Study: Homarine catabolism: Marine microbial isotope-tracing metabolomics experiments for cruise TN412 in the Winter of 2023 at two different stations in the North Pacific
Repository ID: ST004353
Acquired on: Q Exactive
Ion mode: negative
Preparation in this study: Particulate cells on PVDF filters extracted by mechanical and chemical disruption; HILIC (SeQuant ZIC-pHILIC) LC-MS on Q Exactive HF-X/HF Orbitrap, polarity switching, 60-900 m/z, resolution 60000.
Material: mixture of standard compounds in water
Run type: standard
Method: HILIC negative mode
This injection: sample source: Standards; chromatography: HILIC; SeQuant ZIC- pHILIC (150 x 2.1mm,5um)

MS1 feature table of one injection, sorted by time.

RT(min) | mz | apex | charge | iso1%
14.90 | 214.933 | 4.4e4 | - | -
14.93 | 156.056 | 8.3e4 | - | -
14.93 | 208.950 | 5.5e4 | - | -
14.96 | 103.998 | 1.9e5 | - | -
14.98 | 61.002 | 2.6e5 | - | -
14.98 | 132.039 | 3.9e4 | - | -
14.99 | 148.062 | 3.9e4 | - | -
15.01 | 231.000 | 4.5e4 | - | -
15.03 | 191.019 | 2.7e5 | - | -
15.03 | 212.989 | 1.0e5 | - | -
15.03 | 198.956 | 5.6e4 | - | -
15.03 | 237.124 | 5.2e4 | - | -
15.06 | 611.145 | 3.5e5 | 1 | 24
15.06 | 305.069 | 1.1e5 | - | -
15.06 | 690.091 | 8.7e4 | - | -
15.06 | 355.025 | 7.4e4 | - | -
15.06 | 184.985 | 4.6e4 | - | -
15.06 | 111.008 | 4.6e4 | - | -
15.07 | 76.987 | 2.8e5 | - | -
15.07 | 73.016 | 8.5e4 | - | -
15.07 | 200.057 | 5.4e4 | - | -
15.09 | 151.050 | 5.3e4 | - | -
15.11 | 214.081 | 1.5e5 | - | -
15.11 | 165.077 | 8.8e4 | - | -
15.11 | 159.030 | 6.6e4 | - | -
15.11 | 211.912 | 5.9e4 | - | -
15.11 | 205.073 | 5.7e4 | - | -
15.11 | 155.036 | 5.0e4 | - | -
15.11 | 129.030 | 4.4e4 | - | -
15.11 | 172.070 | 4.1e4 | - | -
15.11 | 135.019 | 4.0e4 | - | -
15.12 | 61.017 | 2.8e5 | - | -
15.12 | 689.088 | 2.2e5 | - | -
15.12 | 344.040 | 1.7e5 | - | -
15.12 | 89.013 | 1.5e5 | - | -
15.12 | 133.040 | 1.3e5 | - | -
15.12 | 119.060 | 9.2e4 | - | -
15.12 | 174.067 | 8.2e4 | - | -
15.12 | 115.029 | 7.0e4 | - | -
15.12 | 211.073 | 4.6e4 | - | -
15.12 | 157.011 | 4.4e4 | - | -
15.12 | 107.049 | 3.9e4 | - | -
15.14 | 79.956 | 3.1e5 | - | -
15.14 | 146.035 | 1.2e5 | - | -
15.14 | 178.950 | 1.1e5 | - | -
15.14 | 117.045 | 7.2e4 | - | -
15.14 | 241.084 | 5.8e4 | - | -
15.14 | 230.105 | 5.7e4 | - | -
15.14 | 188.094 | 5.1e4 | - | -
15.14 | 151.039 | 4.9e4 | - | -
15.14 | 212.236 | 4.8e4 | - | -
15.14 | 177.041 | 4.5e4 | - | -
15.14 | 119.043 | 4.2e4 | - | -
15.14 | 180.077 | 4.2e4 | - | -
15.17 | 96.975 | 9.3e4 | - | -
15.17 | 93.045 | 4.8e4 | - | -
15.18 | 199.062 | 4.4e4 | - | -
15.18 | 344.542 | 4.4e4 | - | -
15.20 | 118.941 | 9.8e4 | - | -
15.20 | 84.027 | 6.4e4 | - | -
15.20 | 143.035 | 5.7e4 | - | -
15.20 | 137.054 | 4.4e4 | - | -
15.22 | 98.955 | 2.7e5 | - | -
15.22 | 65.997 | 2.6e5 | - | -
15.22 | 138.066 | 1.8e5 | - | -
15.22 | 69.008 | 1.5e5 | - | -
15.22 | 152.917 | 1.0e5 | - | -
15.22 | 79.029 | 8.0e4 | - | -
15.22 | 117.020 | 7.7e4 | - | -
15.22 | 199.073 | 6.5e4 | - | -
15.22 | 255.100 | 5.1e4 | - | -
15.22 | 148.062 | 5.0e4 | - | -
15.22 | 176.057 | 4.6e4 | - | -
15.22 | 147.056 | 4.3e4 | - | -
15.23 | 76.987 | 1.8e5 | - | -
15.23 | 252.921 | 6.0e4 | - | -
15.23 | 216.897 | 5.5e4 | - | -
15.23 | 98.963 | 4.6e4 | - | -
15.23 | 115.014 | 4.2e4 | - | -
15.23 | 268.899 | 4.1e4 | - | -
15.23 | 123.030 | 3.9e4 | - | -
15.25 | 194.930 | 1.4e5 | - | -
15.25 | 137.940 | 1.1e5 | - | -
15.25 | 126.030 | 4.6e4 | - | -
15.25 | 176.046 | 4.4e4 | - | -
15.26 | 164.046 | 1.1e5 | - | -
15.28 | 138.937 | 6.4e4 | - | -
15.29 | 176.932 | 7.2e4 | - | -
15.29 | 196.928 | 5.3e4 | - | -
15.31 | 210.908 | 6.0e4 | - | -
15.31 | 85.039 | 4.1e4 | - | -
15.31 | 165.041 | 4.1e4 | - | -
15.32 | 94.963 | 4.0e4 | - | -
15.34 | 243.100 | 4.4e4 | - | -
15.36 | 71.013 | 5.0e4 | - | -
15.43 | 154.061 | 7.0e4 | - | -
15.43 | 76.003 | 6.2e4 | - | -
15.43 | 155.035 | 5.2e4 | - | -
15.51 | 61.001 | 1.9e5 | - | -
15.53 | 124.051 | 2.2e5 | - | -
